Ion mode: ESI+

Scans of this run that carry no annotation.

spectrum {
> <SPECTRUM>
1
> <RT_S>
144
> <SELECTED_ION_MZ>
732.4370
mass/charge | rel_int
70.0686 | 37
84.0488 | 82
86.0999 | 13
102.0590 | 100
115.0900 | 99
226.1253 | 21
319.1866 | 15
432.2612 | 22
545.3546 | 22
709.4131 | 16
}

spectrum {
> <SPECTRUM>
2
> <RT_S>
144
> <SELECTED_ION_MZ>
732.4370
mass/charge | rel_int
70.0694 | 18
84.0490 | 52
86.1001 | 12
102.0588 | 62
115.0901 | 100
136.0816 | 13
226.1254 | 38
254.2534 | 18
432.2686 | 12
545.3514 | 29
}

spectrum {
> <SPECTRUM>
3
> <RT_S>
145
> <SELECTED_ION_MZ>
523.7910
mass/charge | rel_int
91.0575 | 46
107.0544 | 12
136.0811 | 100
137.0815 | 12
140.0359 | 18
153.0703 | 21
199.0802 | 18
226.2592 | 69
262.0965 | 12
278.1242 | 11
}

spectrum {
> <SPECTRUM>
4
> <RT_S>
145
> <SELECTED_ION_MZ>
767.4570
mass/charge | rel_int
70.0687 | 34
84.0481 | 33
86.1007 | 20
102.0590 | 40
115.0911 | 100
136.0797 | 80
226.1253 | 89
249.1655 | 33
296.3006 | 18
620.3173 | 24
}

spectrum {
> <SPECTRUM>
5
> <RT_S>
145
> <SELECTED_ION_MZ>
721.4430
mass/charge | rel_int
70.0682 | 44
84.0473 | 35
86.1004 | 41
102.0600 | 52
115.0908 | 84
136.0813 | 17
169.1405 | 15
198.1322 | 18
203.1075 | 23
226.1241 | 100
}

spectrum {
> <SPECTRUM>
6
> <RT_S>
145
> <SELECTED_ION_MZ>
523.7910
mass/charge | rel_int
84.0485 | 23
107.0524 | 40
119.0511 | 40
136.0783 | 100
143.0881 | 20
153.0642 | 24
212.2377 | 19
226.2621 | 82
227.2580 | 26
233.0972 | 27
}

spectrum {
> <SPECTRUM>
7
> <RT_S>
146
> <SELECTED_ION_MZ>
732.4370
mass/charge | rel_int
70.0690 | 43
84.0474 | 66
86.0998 | 15
102.0591 | 75
115.0908 | 100
226.1257 | 43
254.2546 | 20
432.2706 | 24
545.3557 | 20
708.4311 | 19
}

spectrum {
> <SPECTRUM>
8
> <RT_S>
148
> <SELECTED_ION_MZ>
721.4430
mass/charge | rel_int
70.0690 | 40
84.0485 | 40
86.0997 | 24
102.0603 | 40
115.0912 | 100
169.1381 | 24
198.1319 | 18
226.1254 | 75
254.2561 | 18
570.3343 | 21
}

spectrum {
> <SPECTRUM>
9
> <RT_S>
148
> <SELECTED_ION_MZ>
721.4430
mass/charge | rel_int
70.0692 | 38
84.0484 | 30
86.1004 | 39
102.0592 | 36
115.0904 | 100
198.1320 | 17
226.1247 | 88
249.1668 | 18
254.2577 | 18
339.2077 | 19
}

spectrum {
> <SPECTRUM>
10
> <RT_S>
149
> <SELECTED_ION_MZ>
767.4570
mass/charge | rel_int
70.0681 | 34
84.0484 | 44
102.0610 | 31
115.0924 | 100
136.0793 | 70
226.1239 | 98
247.1129 | 24
282.2842 | 28
296.3022 | 25
389.1941 | 24
}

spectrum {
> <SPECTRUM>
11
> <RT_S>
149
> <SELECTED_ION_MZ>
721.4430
mass/charge | rel_int
70.0684 | 40
84.0489 | 38
86.1007 | 33
102.0588 | 40
115.0907 | 100
198.1307 | 17
226.1247 | 85
231.1037 | 17
254.2570 | 19
339.2102 | 17
}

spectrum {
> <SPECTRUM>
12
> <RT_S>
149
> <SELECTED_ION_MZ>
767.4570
mass/charge | rel_int
70.0682 | 30
84.0471 | 35
101.0751 | 26
102.0602 | 52
115.0898 | 86
136.0814 | 65
226.1238 | 100
247.1162 | 37
249.1702 | 42
620.3210 | 28
}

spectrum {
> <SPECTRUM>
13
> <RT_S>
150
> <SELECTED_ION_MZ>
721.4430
mass/charge | rel_int
70.0687 | 36
84.0470 | 44
86.1011 | 40
102.0597 | 36
115.0904 | 100
197.1355 | 15
226.1259 | 80
231.1070 | 18
254.2530 | 18
570.3434 | 17
}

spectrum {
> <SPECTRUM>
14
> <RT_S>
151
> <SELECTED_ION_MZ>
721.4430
mass/charge | rel_int
70.0666 | 35
84.0497 | 22
86.0996 | 32
102.0583 | 49
115.0916 | 100
226.1241 | 77
231.1086 | 16
249.1652 | 16
254.2572 | 21
339.2066 | 14
}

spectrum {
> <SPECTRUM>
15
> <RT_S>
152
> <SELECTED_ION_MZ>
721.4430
mass/charge | rel_int
70.0694 | 21
84.0474 | 43
86.1004 | 36
102.0598 | 27
115.0917 | 100
198.1264 | 22
199.1860 | 18
226.1258 | 90
249.1684 | 21
258.1151 | 18
}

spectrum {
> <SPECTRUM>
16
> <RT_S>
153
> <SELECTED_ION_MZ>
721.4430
mass/charge | rel_int
70.0678 | 54
84.0475 | 30
86.1006 | 45
102.0581 | 49
115.0909 | 100
136.0768 | 23
198.1322 | 19
226.1241 | 57
231.1063 | 21
268.2707 | 34
}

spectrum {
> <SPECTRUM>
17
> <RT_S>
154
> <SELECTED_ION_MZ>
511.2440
mass/charge | rel_int
91.0562 | 4
105.0738 | 3
117.0738 | 4
217.1252 | 5
241.0889 | 3
363.2041 | 14
388.0701 | 5
407.2294 | 100
408.2334 | 23
409.2428 | 4
}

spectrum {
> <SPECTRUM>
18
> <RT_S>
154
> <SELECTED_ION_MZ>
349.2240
mass/charge | rel_int
128.0650 | 46
129.0741 | 36
141.0745 | 59
155.0901 | 49
165.0780 | 48
166.0829 | 49
167.0886 | 100
181.1058 | 43
195.1205 | 33
209.1376 | 38
}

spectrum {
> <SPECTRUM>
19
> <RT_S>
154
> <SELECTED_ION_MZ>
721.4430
mass/charge | rel_int
70.0686 | 60
86.1008 | 47
102.0597 | 25
109.1006 | 19
115.0894 | 100
116.0738 | 21
177.1175 | 18
226.1249 | 89
231.1025 | 32
268.2736 | 31
}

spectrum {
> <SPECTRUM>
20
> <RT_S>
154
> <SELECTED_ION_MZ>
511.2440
mass/charge | rel_int
91.0577 | 3
117.0750 | 3
129.0752 | 3
143.0918 | 3
217.1255 | 4
363.2024 | 12
364.2118 | 3
388.0678 | 3
407.2293 | 100
408.2320 | 22
}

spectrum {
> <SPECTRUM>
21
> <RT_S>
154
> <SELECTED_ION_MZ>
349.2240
mass/charge | rel_int
91.0562 | 61
129.0730 | 79
141.0740 | 78
153.0760 | 56
155.0885 | 100
165.0741 | 69
167.0891 | 95
169.1039 | 44
179.0889 | 71
181.1062 | 60
}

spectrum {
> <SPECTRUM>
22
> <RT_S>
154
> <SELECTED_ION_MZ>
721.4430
mass/charge | rel_int
70.0668 | 39
84.0466 | 52
86.0997 | 35
102.0602 | 46
115.0918 | 87
198.1317 | 41
226.1243 | 100
231.1062 | 28
249.1575 | 31
268.2737 | 30
}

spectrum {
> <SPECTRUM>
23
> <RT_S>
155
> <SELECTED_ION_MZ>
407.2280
mass/charge | rel_int
144.0675 | 51
155.0901 | 27
193.1054 | 28
235.0673 | 38
241.1687 | 33
259.8534 | 29
278.8828 | 41
338.8481 | 25
349.2259 | 36
407.2253 | 100
}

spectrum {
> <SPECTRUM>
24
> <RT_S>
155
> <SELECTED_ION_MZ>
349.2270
mass/charge | rel_int
128.0658 | 51
129.0732 | 75
141.0740 | 49
153.0727 | 48
155.0906 | 98
165.0754 | 48
167.0902 | 100
169.1052 | 42
181.1091 | 80
195.1194 | 40
}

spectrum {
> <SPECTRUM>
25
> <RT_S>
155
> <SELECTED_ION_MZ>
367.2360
mass/charge | rel_int
91.0586 | 100
105.0735 | 76
129.0741 | 76
131.0898 | 50
141.0746 | 77
153.0734 | 50
155.0899 | 58
165.0745 | 45
167.0899 | 70
181.1054 | 45
}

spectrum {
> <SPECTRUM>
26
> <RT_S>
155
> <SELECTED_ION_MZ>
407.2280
mass/charge | rel_int
98.9793 | 24
144.0975 | 31
159.1261 | 24
166.0870 | 33
214.0554 | 31
298.1814 | 22
338.8392 | 28
338.8607 | 38
356.8717 | 46
407.2252 | 100
}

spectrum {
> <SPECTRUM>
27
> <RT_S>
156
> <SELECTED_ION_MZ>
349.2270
mass/charge | rel_int
91.0570 | 74
128.0660 | 70
129.0751 | 79
141.0748 | 80
153.0745 | 51
155.0895 | 77
165.0746 | 71
167.0908 | 95
169.1060 | 66
181.1056 | 100
}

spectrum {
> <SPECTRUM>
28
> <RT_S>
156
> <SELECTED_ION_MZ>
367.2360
mass/charge | rel_int
91.0580 | 100
105.0740 | 94
117.0742 | 67
129.0728 | 87
131.0890 | 52
141.0759 | 89
153.0748 | 49
155.0898 | 77
167.0895 | 89
181.1076 | 55
}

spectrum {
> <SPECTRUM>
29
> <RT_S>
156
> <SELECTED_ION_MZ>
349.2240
mass/charge | rel_int
91.0573 | 56
117.0733 | 38
129.0729 | 84
141.0736 | 84
143.0895 | 42
155.0887 | 68
166.0815 | 44
167.0899 | 100
178.0807 | 46
181.1087 | 78
}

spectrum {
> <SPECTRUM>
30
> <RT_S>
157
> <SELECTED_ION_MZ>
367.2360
mass/charge | rel_int
91.0577 | 91
105.0737 | 75
117.0744 | 53
128.0671 | 46
129.0739 | 100
131.0901 | 46
141.0736 | 68
155.0909 | 64
167.0919 | 75
178.0843 | 54
}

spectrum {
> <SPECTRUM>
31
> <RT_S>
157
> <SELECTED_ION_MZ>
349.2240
mass/charge | rel_int
91.0581 | 61
129.0747 | 86
141.0755 | 66
153.0748 | 64
154.0815 | 52
155.0898 | 88
167.0898 | 100
169.1055 | 60
181.1058 | 61
195.1191 | 55
}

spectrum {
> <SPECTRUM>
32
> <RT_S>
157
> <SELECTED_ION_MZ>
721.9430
mass/charge | rel_int
70.0680 | 39
84.0480 | 31
86.1017 | 44
102.0595 | 57
115.0909 | 100
226.1250 | 72
231.1009 | 22
268.2714 | 32
473.2900 | 22
675.4459 | 18
}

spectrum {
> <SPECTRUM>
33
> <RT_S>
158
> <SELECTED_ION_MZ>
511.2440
mass/charge | rel_int
91.0563 | 3
105.0748 | 3
117.0740 | 3
131.0887 | 3
213.0965 | 3
217.1279 | 4
363.2019 | 13
407.2288 | 100
408.2315 | 26
409.2289 | 3
}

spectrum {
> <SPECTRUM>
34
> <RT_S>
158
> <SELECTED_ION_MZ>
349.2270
mass/charge | rel_int
105.0735 | 60
117.0732 | 56
128.0675 | 50
129.0751 | 67
154.0813 | 87
155.0910 | 68
165.0760 | 56
167.0925 | 100
169.1069 | 54
178.0858 | 55
}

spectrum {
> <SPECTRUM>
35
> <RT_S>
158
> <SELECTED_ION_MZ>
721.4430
mass/charge | rel_int
70.0691 | 35
84.0469 | 30
86.1015 | 30
102.0572 | 31
115.0913 | 100
198.1339 | 15
203.1116 | 12
214.1600 | 14
226.1251 | 54
339.2113 | 13
}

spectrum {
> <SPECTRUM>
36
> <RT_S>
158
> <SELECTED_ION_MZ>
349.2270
mass/charge | rel_int
91.0567 | 58
128.0681 | 50
129.0751 | 65
141.0733 | 88
155.0882 | 81
165.0741 | 75
167.0883 | 100
169.1056 | 72
179.0914 | 51
181.1042 | 51
}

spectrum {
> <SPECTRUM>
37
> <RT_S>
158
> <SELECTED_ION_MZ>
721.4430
mass/charge | rel_int
70.0691 | 37
84.0478 | 34
86.1015 | 42
102.0588 | 75
115.0896 | 80
226.1266 | 100
231.1033 | 40
268.2740 | 56
305.1882 | 23
316.1592 | 23
}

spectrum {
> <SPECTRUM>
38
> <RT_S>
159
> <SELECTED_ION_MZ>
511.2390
mass/charge | rel_int
67.0640 | 3
91.0556 | 11
103.0543 | 5
117.0746 | 6
145.1055 | 5
217.1278 | 4
243.1010 | 8
363.2029 | 10
407.2302 | 100
408.2317 | 27
}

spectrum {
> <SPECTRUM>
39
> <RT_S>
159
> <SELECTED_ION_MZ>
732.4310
mass/charge | rel_int
70.0707 | 20
84.0497 | 36
86.0967 | 29
101.0717 | 14
102.0586 | 40
115.0902 | 100
418.2566 | 18
511.2786 | 24
531.3430 | 16
546.4141 | 13
}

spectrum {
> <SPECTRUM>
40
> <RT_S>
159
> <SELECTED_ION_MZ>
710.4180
mass/charge | rel_int
70.0678 | 41
84.0477 | 79
84.0786 | 40
102.0589 | 100
115.0924 | 99
226.1194 | 32
404.2303 | 37
446.2799 | 26
507.2405 | 22
580.2933 | 22
}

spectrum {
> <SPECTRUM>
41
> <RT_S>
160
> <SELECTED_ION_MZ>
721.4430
mass/charge | rel_int
70.0698 | 34
84.0488 | 48
86.1013 | 34
102.0598 | 37
115.0914 | 100
181.1011 | 19
197.1334 | 21
226.1252 | 81
231.1057 | 29
268.2651 | 20
}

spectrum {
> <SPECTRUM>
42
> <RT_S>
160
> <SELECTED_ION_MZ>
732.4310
mass/charge | rel_int
70.0678 | 42
84.0507 | 28
102.0582 | 46
115.0904 | 100
136.0777 | 18
226.1279 | 22
264.1238 | 16
334.2108 | 18
511.2894 | 27
531.3352 | 40
}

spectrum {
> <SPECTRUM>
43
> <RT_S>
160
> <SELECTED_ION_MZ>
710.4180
mass/charge | rel_int
70.0697 | 60
84.0513 | 50
86.0993 | 43
102.0591 | 62
115.0912 | 100
163.0588 | 25
231.1226 | 20
358.3336 | 20
404.2340 | 42
517.3240 | 25
}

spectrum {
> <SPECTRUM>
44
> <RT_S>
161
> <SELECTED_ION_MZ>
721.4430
mass/charge | rel_int
70.0669 | 26
84.0489 | 37
86.0993 | 36
102.0586 | 47
110.0974 | 19
115.0901 | 85
136.0779 | 26
203.1074 | 20
226.1254 | 100
268.2676 | 50
}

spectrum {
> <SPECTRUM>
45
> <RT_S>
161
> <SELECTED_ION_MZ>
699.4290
mass/charge | rel_int
70.0682 | 59
84.0471 | 39
102.0574 | 39
115.0907 | 84
203.1001 | 20
226.1235 | 100
231.1074 | 24
339.2126 | 30
570.3353 | 29
645.4236 | 27
}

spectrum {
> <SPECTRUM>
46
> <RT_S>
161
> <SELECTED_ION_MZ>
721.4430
mass/charge | rel_int
70.0681 | 36
84.0485 | 25
102.0601 | 49
115.0913 | 58
221.8262 | 21
226.1261 | 100
231.1066 | 25
268.2637 | 21
339.2119 | 22
350.2191 | 25
}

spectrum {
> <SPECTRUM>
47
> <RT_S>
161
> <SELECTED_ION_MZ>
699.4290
mass/charge | rel_int
70.0689 | 20
84.0467 | 33
86.1008 | 51
102.0598 | 31
115.0912 | 100
136.0807 | 31
226.1255 | 42
227.0280 | 23
227.1293 | 20
249.1729 | 25
}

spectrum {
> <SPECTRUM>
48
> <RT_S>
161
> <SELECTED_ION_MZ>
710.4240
mass/charge | rel_int
70.0670 | 58
84.0479 | 100
86.0996 | 27
102.0604 | 54
115.0904 | 55
226.1337 | 25
340.8535 | 24
404.2336 | 50
517.3252 | 58
680.3796 | 26
}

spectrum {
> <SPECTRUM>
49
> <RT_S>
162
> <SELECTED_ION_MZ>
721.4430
mass/charge | rel_int
70.0702 | 64
84.0475 | 55
86.1007 | 72
102.0587 | 37
115.0896 | 100
169.1055 | 22
199.1303 | 23
226.1266 | 91
231.0985 | 46
268.2688 | 31
}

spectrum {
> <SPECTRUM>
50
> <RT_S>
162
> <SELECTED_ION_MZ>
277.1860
mass/charge | rel_int
123.0471 | 11
132.9074 | 16
133.9154 | 27
149.9154 | 10
151.9268 | 11
167.9262 | 11
179.1132 | 100
219.1453 | 13
235.1763 | 82
236.1831 | 13
}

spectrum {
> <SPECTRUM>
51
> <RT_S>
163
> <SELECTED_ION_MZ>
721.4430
mass/charge | rel_int
70.0672 | 44
84.0489 | 21
86.1003 | 44
102.0588 | 56
115.0911 | 100
136.0812 | 20
181.1077 | 26
226.1252 | 62
226.1539 | 23
294.1965 | 21
}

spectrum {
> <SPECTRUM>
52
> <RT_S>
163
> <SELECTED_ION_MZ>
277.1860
mass/charge | rel_int
91.0577 | 7
107.0528 | 7
123.0485 | 13
132.9097 | 8
133.9140 | 11
179.1125 | 100
180.1165 | 11
219.1435 | 13
235.1756 | 98
236.1786 | 19
}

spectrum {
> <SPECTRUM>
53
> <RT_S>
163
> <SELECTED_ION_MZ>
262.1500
mass/charge | rel_int
146.1017 | 5
186.0968 | 17
187.1053 | 18
202.1283 | 5
203.1360 | 15
232.1033 | 13
246.1192 | 100
247.1255 | 38
248.1276 | 5
262.1516 | 25
}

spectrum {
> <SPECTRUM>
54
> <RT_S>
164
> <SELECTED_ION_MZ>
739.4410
mass/charge | rel_int
70.0687 | 20
84.0476 | 69
86.1014 | 26
102.0596 | 79
115.0904 | 100
136.0790 | 24
226.1236 | 32
268.2694 | 18
432.2681 | 23
545.3472 | 20
}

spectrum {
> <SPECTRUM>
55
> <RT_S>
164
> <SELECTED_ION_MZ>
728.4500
mass/charge | rel_int
70.0690 | 33
84.0477 | 41
86.1002 | 31
102.0589 | 37
115.0905 | 100
198.1295 | 15
226.1256 | 82
268.2701 | 22
398.2986 | 16
570.3423 | 17
}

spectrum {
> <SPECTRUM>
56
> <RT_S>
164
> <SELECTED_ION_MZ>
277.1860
mass/charge | rel_int
123.0485 | 9
132.9078 | 9
133.9151 | 13
163.0788 | 9
179.1128 | 100
180.1149 | 12
217.1649 | 11
219.1436 | 14
235.1768 | 89
236.1798 | 10
}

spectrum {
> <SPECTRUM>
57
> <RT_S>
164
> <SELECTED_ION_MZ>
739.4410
mass/charge | rel_int
70.0683 | 38
84.0483 | 51
86.1007 | 22
102.0587 | 75
115.0901 | 100
120.0847 | 19
136.0733 | 18
226.1226 | 47
249.1654 | 15
545.3453 | 28
}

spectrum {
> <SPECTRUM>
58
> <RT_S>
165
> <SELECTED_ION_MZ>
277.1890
mass/charge | rel_int
115.0566 | 6
129.0755 | 6
131.0904 | 8
179.1115 | 100
180.1147 | 10
189.1329 | 7
217.1595 | 8
219.1446 | 10
235.1756 | 98
236.1782 | 12
}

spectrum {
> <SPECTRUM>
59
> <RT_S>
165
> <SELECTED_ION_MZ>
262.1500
mass/charge | rel_int
186.0967 | 11
187.1051 | 16
188.1121 | 5
202.1290 | 4
203.1368 | 17
232.1019 | 12
246.1194 | 100
247.1252 | 25
248.1270 | 4
262.1514 | 30
}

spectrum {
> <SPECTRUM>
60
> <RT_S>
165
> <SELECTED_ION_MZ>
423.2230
mass/charge | rel_int
110.0778 | 16
136.0456 | 20
147.0456 | 27
156.0786 | 11
207.1121 | 14
259.1039 | 100
260.1061 | 20
350.8188 | 12
408.2070 | 11
423.2252 | 81
}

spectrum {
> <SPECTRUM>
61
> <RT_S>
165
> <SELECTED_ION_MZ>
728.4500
mass/charge | rel_int
70.0690 | 41
84.0489 | 26
86.1008 | 42
102.0595 | 33
115.0904 | 98
169.1400 | 20
203.1075 | 17
226.1247 | 100
231.1033 | 17
268.2724 | 15
}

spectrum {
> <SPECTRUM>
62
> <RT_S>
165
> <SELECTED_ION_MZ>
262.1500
mass/charge | rel_int
146.1030 | 4
173.0878 | 3
186.0974 | 12
187.1050 | 15
202.1286 | 3
203.1365 | 13
232.1034 | 14
246.1195 | 100
247.1256 | 30
262.1523 | 24
}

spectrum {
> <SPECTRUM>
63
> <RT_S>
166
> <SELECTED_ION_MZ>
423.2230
mass/charge | rel_int
110.0685 | 10
133.0302 | 9
148.0545 | 16
241.0896 | 11
242.0880 | 19
257.1133 | 12
259.1029 | 100
260.1078 | 24
302.7908 | 19
423.2293 | 59
}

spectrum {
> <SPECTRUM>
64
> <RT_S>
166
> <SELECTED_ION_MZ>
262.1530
mass/charge | rel_int
186.0973 | 14
187.1047 | 15
188.1092 | 5
202.1282 | 5
203.1369 | 14
206.0894 | 4
232.1024 | 13
246.1193 | 100
247.1250 | 36
262.1518 | 27
}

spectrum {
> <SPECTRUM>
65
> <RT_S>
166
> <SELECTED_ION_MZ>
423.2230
mass/charge | rel_int
129.0758 | 14
138.0982 | 11
215.0724 | 8
257.1166 | 19
259.1019 | 77
281.1076 | 7
283.1785 | 8
299.1596 | 11
311.1642 | 8
423.2252 | 100
}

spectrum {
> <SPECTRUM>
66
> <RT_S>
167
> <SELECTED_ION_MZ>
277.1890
mass/charge | rel_int
123.0478 | 11
131.0896 | 8
133.9146 | 8
163.0801 | 11
179.1124 | 100
180.1167 | 9
217.1662 | 9
219.1448 | 9
235.1767 | 88
236.1807 | 11
}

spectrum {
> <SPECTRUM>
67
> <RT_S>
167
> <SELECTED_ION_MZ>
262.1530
mass/charge | rel_int
173.0885 | 4
186.0961 | 14
187.1049 | 14
202.1287 | 4
203.1374 | 18
232.1039 | 14
246.1196 | 100
247.1249 | 36
248.1281 | 3
262.1517 | 31
}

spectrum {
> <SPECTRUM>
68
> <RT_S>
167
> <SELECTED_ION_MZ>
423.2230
mass/charge | rel_int
120.0563 | 4
147.0493 | 9
163.0421 | 4
170.0370 | 14
184.1198 | 4
225.0882 | 4
259.1021 | 100
260.0932 | 5
311.1730 | 6
423.2233 | 34
}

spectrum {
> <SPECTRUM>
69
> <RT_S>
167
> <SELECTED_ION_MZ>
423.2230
mass/charge | rel_int
115.0547 | 8
145.0538 | 9
193.0159 | 11
244.1370 | 13
259.1016 | 100
260.1077 | 21
299.1718 | 11
311.1719 | 10
407.2255 | 17
423.2180 | 51
}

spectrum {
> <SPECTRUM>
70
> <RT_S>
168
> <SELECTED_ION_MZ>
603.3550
mass/charge | rel_int
204.1076 | 13
288.1662 | 28
330.1773 | 9
378.2552 | 6
380.2288 | 100
381.2341 | 18
422.2329 | 8
511.2905 | 6
585.3383 | 3
603.3543 | 17
}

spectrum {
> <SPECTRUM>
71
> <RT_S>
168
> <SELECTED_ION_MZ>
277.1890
mass/charge | rel_int
107.0504 | 10
132.9090 | 22
133.9146 | 20
149.9100 | 17
150.9213 | 11
151.9239 | 15
177.0918 | 17
179.1133 | 100
219.1478 | 10
235.1764 | 71
}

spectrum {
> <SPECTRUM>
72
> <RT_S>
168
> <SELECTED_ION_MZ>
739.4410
mass/charge | rel_int
70.0694 | 27
84.0481 | 64
86.1000 | 25
102.0597 | 71
115.0911 | 100
226.1236 | 38
268.2688 | 16
432.2697 | 18
534.3660 | 13
545.3618 | 21
}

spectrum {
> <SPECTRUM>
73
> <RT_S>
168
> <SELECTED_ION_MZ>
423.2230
mass/charge | rel_int
110.0749 | 11
147.0428 | 8
151.0101 | 22
157.1017 | 10
257.1223 | 11
259.1042 | 100
260.1066 | 11
298.1587 | 13
345.8148 | 8
423.2215 | 52
}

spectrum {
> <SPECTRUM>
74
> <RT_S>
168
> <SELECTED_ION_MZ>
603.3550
mass/charge | rel_int
204.1065 | 11
288.1639 | 32
289.1694 | 4
330.1738 | 13
378.2451 | 5
380.2291 | 100
381.2284 | 21
422.2463 | 7
511.2883 | 9
603.3491 | 9
}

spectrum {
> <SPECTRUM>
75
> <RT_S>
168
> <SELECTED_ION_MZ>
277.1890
mass/charge | rel_int
123.0468 | 16
132.9099 | 28
133.1041 | 20
133.9148 | 48
149.9126 | 35
150.9198 | 31
175.1231 | 12
179.1121 | 83
198.9349 | 14
235.1753 | 100
}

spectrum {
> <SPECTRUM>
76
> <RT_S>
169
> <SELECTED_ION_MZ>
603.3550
mass/charge | rel_int
204.1092 | 11
288.1655 | 30
330.1769 | 11
378.2461 | 8
380.2295 | 100
381.2271 | 18
422.2433 | 6
511.2934 | 9
585.3579 | 7
603.3611 | 21
}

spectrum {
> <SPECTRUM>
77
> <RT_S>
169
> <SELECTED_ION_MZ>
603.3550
mass/charge | rel_int
204.1016 | 10
288.1643 | 35
289.1711 | 6
378.2569 | 5
380.2282 | 100
381.2322 | 22
422.2330 | 5
511.2940 | 13
585.3538 | 7
603.3559 | 18
}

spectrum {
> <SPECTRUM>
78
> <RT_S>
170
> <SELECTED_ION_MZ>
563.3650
mass/charge | rel_int
91.0579 | 58
122.0662 | 63
143.0891 | 100
145.1075 | 92
174.0946 | 57
181.1074 | 60
182.1213 | 98
209.1389 | 59
214.1270 | 68
223.1524 | 91
}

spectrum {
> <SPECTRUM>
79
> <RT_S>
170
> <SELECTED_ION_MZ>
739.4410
mass/charge | rel_int
70.0686 | 24
84.0479 | 80
86.1014 | 23
102.0591 | 100
115.0911 | 96
226.1279 | 22
268.2746 | 23
347.1744 | 11
432.2690 | 28
545.3572 | 30
}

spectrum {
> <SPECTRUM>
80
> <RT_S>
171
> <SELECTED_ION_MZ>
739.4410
mass/charge | rel_int
70.0690 | 18
84.0486 | 40
86.1000 | 13
102.0589 | 57
115.0908 | 100
226.1238 | 26
268.2717 | 14
432.2701 | 19
545.3539 | 23
708.4279 | 11
}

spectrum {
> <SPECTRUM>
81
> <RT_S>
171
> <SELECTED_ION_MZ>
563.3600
mass/charge | rel_int
129.0734 | 59
131.0892 | 48
136.1155 | 50
143.0916 | 65
145.1038 | 55
181.1054 | 100
182.1203 | 93
212.1173 | 56
234.1193 | 52
251.1476 | 75
}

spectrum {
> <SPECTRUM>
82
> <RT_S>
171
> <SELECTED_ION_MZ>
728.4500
mass/charge | rel_int
115.0901 | 39
169.1383 | 13
198.1275 | 22
226.1248 | 100
231.1014 | 12
249.1679 | 12
268.2693 | 20
339.2110 | 19
473.2893 | 13
570.3387 | 14
}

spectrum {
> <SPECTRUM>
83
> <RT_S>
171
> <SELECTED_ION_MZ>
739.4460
mass/charge | rel_int
70.0683 | 35
84.0487 | 71
86.1016 | 24
102.0599 | 92
115.0903 | 100
226.1212 | 28
268.2709 | 23
432.2741 | 21
545.3507 | 37
708.4210 | 14
}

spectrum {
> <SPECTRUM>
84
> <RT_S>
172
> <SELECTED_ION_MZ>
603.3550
mass/charge | rel_int
110.0747 | 7
143.0847 | 8
288.1655 | 40
289.1653 | 7
378.2445 | 8
380.2283 | 100
381.2138 | 7
381.2340 | 20
511.2897 | 16
603.3521 | 16
}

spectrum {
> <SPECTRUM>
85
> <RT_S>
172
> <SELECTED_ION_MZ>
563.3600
mass/charge | rel_int
105.0727 | 71
117.0742 | 58
131.0890 | 54
143.0883 | 100
157.1030 | 76
160.0826 | 60
181.1014 | 60
182.1217 | 91
209.1006 | 73
212.1128 | 89
}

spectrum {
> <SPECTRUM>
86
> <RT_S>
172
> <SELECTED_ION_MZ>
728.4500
mass/charge | rel_int
70.0689 | 33
84.0480 | 32
86.1003 | 35
102.0597 | 23
115.0911 | 98
198.1318 | 24
226.1253 | 100
249.1677 | 29
268.2678 | 19
339.2072 | 20
}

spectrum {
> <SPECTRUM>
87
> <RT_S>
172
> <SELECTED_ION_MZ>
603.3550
mass/charge | rel_int
172.0689 | 9
183.1194 | 9
204.1043 | 20
235.1229 | 6
288.1658 | 32
378.0945 | 6
380.2287 | 100
381.2265 | 17
511.2938 | 11
603.3541 | 24
}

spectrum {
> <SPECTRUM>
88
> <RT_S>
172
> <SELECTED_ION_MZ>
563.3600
mass/charge | rel_int
91.0575 | 54
131.0893 | 46
142.0807 | 41
143.0895 | 100
145.1042 | 44
160.0779 | 39
174.0992 | 50
182.1216 | 57
183.1197 | 49
186.0972 | 39
}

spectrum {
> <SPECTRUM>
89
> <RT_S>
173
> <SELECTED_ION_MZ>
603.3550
mass/charge | rel_int
110.0753 | 15
150.0881 | 9
204.1066 | 12
288.1646 | 36
289.1670 | 9
330.1704 | 14
380.2300 | 100
381.2364 | 22
511.2932 | 15
603.3475 | 25
}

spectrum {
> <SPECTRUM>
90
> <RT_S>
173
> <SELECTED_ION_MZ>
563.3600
mass/charge | rel_int
105.0736 | 100
119.0887 | 61
143.0928 | 67
145.1108 | 52
169.1061 | 57
174.0963 | 72
181.1075 | 73
223.1570 | 63
234.1151 | 52
251.1434 | 54
}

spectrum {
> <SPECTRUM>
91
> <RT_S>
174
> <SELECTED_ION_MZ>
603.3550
mass/charge | rel_int
132.0420 | 6
204.1067 | 18
288.1478 | 6
288.1649 | 27
330.1661 | 8
380.2269 | 100
381.2259 | 22
382.2332 | 15
511.2867 | 14
603.3503 | 26
}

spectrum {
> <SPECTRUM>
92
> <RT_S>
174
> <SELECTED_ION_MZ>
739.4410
mass/charge | rel_int
70.0682 | 27
84.0481 | 39
102.0599 | 75
115.0911 | 100
198.1290 | 16
226.1252 | 29
299.2652 | 39
432.2695 | 39
545.3540 | 24
708.4136 | 17
}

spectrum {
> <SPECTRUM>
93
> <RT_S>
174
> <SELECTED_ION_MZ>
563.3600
mass/charge | rel_int
105.0738 | 65
129.0749 | 47
136.1154 | 58
143.0875 | 55
145.1053 | 53
155.0878 | 46
174.0960 | 100
181.1061 | 50
182.1236 | 61
209.0974 | 57
}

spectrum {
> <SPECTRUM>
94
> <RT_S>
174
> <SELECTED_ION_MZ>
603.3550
mass/charge | rel_int
110.0712 | 12
180.0957 | 11
204.1085 | 10
286.1841 | 9
288.1627 | 35
330.1738 | 11
380.2303 | 100
381.2358 | 22
382.2379 | 21
422.2748 | 11
}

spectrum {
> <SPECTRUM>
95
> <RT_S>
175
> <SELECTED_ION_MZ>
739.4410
mass/charge | rel_int
70.0690 | 23
83.0885 | 20
84.0469 | 50
102.0602 | 61
115.0909 | 100
138.1324 | 19
226.1271 | 35
299.2633 | 68
500.3902 | 16
730.4010 | 18
}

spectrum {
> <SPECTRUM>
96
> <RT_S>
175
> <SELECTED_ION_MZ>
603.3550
mass/charge | rel_int
110.0751 | 41
119.0890 | 16
203.0851 | 16
230.0813 | 16
288.1621 | 48
289.1636 | 16
380.2268 | 100
382.2451 | 37
511.2901 | 16
603.3513 | 44
}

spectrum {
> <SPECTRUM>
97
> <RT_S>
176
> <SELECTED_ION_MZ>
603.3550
mass/charge | rel_int
110.0744 | 21
121.0767 | 19
204.1025 | 12
235.1274 | 11
288.1632 | 30
380.2272 | 100
381.2283 | 15
382.2440 | 28
585.3392 | 9
603.3488 | 35
}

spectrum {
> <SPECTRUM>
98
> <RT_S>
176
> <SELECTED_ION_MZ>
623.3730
mass/charge | rel_int
85.0313 | 100
95.0893 | 47
97.0314 | 81
99.0484 | 23
109.0323 | 38
109.1069 | 26
127.0422 | 74
137.1369 | 27
145.0537 | 30
299.2664 | 79
}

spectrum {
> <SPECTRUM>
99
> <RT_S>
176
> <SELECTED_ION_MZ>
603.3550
mass/charge | rel_int
110.0746 | 21
168.0525 | 7
204.1027 | 19
235.1277 | 6
288.1631 | 31
380.2321 | 100
381.2258 | 9
382.2426 | 25
501.2874 | 7
603.3516 | 10
}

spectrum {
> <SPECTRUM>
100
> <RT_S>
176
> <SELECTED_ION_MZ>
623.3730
mass/charge | rel_int
69.0743 | 23
83.0879 | 33
85.0331 | 68
95.0888 | 28
97.0333 | 97
109.0308 | 49
109.1028 | 24
127.0417 | 67
145.0526 | 38
299.2638 | 100
}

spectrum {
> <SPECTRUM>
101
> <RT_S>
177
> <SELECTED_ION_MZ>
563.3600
mass/charge | rel_int
131.0879 | 79
136.1184 | 77
143.0892 | 100
161.0897 | 57
174.0898 | 63
182.1224 | 86
183.1231 | 99
190.2290 | 69
234.1102 | 56
272.1151 | 58
}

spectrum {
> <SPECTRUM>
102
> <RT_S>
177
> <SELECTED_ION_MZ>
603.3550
mass/charge | rel_int
110.0744 | 59
204.1054 | 35
235.1269 | 29
288.1687 | 34
347.1872 | 17
348.1800 | 22
380.2249 | 100
381.2341 | 48
382.2365 | 19
511.2855 | 20
}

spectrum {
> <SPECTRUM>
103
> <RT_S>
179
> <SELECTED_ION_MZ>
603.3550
mass/charge | rel_int
110.0760 | 100
204.1047 | 21
235.1224 | 16
236.0776 | 18
288.1602 | 10
380.2290 | 60
381.2388 | 11
382.2448 | 29
394.2295 | 14
603.3525 | 20
}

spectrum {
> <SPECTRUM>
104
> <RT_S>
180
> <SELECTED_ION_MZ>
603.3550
mass/charge | rel_int
110.0756 | 71
204.1051 | 42
235.1251 | 16
288.1634 | 15
380.2254 | 100
380.2528 | 24
381.2342 | 23
382.2442 | 66
511.2861 | 14
603.3622 | 16
}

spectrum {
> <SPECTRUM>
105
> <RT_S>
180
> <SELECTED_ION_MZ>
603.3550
mass/charge | rel_int
110.0767 | 57
204.1082 | 15
288.1676 | 35
290.1817 | 23
380.2296 | 100
381.2298 | 32
382.2475 | 45
497.2770 | 15
511.2788 | 15
603.3477 | 12
}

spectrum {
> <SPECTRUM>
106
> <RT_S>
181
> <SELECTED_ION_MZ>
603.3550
mass/charge | rel_int
204.1079 | 16
235.1229 | 21
288.1616 | 16
380.2279 | 100
381.2131 | 11
381.2311 | 14
382.2257 | 19
382.2505 | 10
511.2800 | 15
603.3490 | 22
}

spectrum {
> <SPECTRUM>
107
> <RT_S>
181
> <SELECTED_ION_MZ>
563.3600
mass/charge | rel_int
129.0744 | 66
131.0795 | 79
131.0904 | 100
134.1024 | 61
143.0905 | 61
145.1071 | 61
179.0876 | 57
182.1176 | 82
192.1033 | 58
197.1375 | 63
}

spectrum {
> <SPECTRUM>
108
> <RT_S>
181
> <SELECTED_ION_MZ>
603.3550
mass/charge | rel_int
110.0702 | 51
128.0638 | 17
204.1048 | 29
233.1430 | 14
288.1641 | 40
380.2296 | 100
381.2291 | 28
382.2364 | 18
512.2864 | 28
603.3463 | 14
}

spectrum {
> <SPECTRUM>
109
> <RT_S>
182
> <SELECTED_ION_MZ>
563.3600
mass/charge | rel_int
117.0745 | 38
136.1153 | 38
141.0650 | 35
143.0909 | 60
160.0838 | 39
174.1013 | 46
182.1187 | 100
197.1345 | 62
258.1241 | 34
260.1453 | 43
}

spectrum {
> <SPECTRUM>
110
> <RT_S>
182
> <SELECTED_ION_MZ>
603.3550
mass/charge | rel_int
110.0764 | 13
204.1057 | 10
288.1607 | 15
378.2514 | 10
380.2289 | 100
381.2241 | 16
382.2371 | 35
511.3002 | 7
585.3386 | 11
603.3474 | 22
}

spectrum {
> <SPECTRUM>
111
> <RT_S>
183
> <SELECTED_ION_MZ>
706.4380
mass/charge | rel_int
70.0676 | 56
84.0472 | 31
86.0983 | 43
102.0609 | 36
115.0893 | 100
198.1292 | 43
226.1261 | 91
231.1078 | 22
262.1287 | 25
365.2212 | 22
}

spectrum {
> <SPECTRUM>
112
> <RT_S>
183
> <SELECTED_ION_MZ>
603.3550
mass/charge | rel_int
110.0744 | 28
204.1067 | 29
288.1648 | 28
380.2274 | 100
381.2321 | 26
382.2343 | 10
424.2536 | 11
511.2814 | 8
585.3522 | 13
603.3529 | 27
}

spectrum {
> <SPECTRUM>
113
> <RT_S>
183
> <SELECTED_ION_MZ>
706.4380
mass/charge | rel_int
70.0701 | 25
84.0480 | 32
86.0950 | 51
102.0601 | 68
115.0897 | 65
171.1165 | 22
203.1117 | 38
226.1257 | 100
460.2379 | 25
658.3984 | 48
}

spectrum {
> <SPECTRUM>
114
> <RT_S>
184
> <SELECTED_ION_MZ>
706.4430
mass/charge | rel_int
70.0712 | 18
84.0486 | 44
86.1005 | 13
102.0571 | 25
115.0906 | 100
116.0750 | 15
203.0994 | 14
226.1248 | 34
243.1353 | 15
249.1653 | 14
}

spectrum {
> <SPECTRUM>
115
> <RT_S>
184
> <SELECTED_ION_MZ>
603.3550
mass/charge | rel_int
110.0748 | 13
164.1115 | 13
204.1057 | 16
261.1701 | 13
288.1645 | 37
380.2307 | 100
381.2281 | 25
422.2504 | 12
511.3021 | 19
603.3459 | 34
}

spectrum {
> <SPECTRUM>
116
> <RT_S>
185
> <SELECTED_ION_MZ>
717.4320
mass/charge | rel_int
70.0672 | 44
84.0491 | 43
86.0993 | 28
102.0591 | 51
115.0909 | 100
181.0932 | 22
333.1913 | 24
418.2469 | 26
488.2943 | 20
517.3169 | 39
}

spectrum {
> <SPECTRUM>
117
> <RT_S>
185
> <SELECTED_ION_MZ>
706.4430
mass/charge | rel_int
70.0691 | 22
84.0473 | 29
102.0599 | 48
115.0912 | 100
209.0906 | 18
226.1255 | 27
227.1115 | 16
231.0963 | 34
243.1468 | 28
302.1435 | 25
}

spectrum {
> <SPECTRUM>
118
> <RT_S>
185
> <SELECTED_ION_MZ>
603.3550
mass/charge | rel_int
110.0752 | 9
180.0992 | 9
204.1083 | 24
288.1633 | 22
380.2291 | 100
381.2477 | 9
382.2365 | 20
511.2924 | 31
585.3491 | 12
603.3580 | 13
}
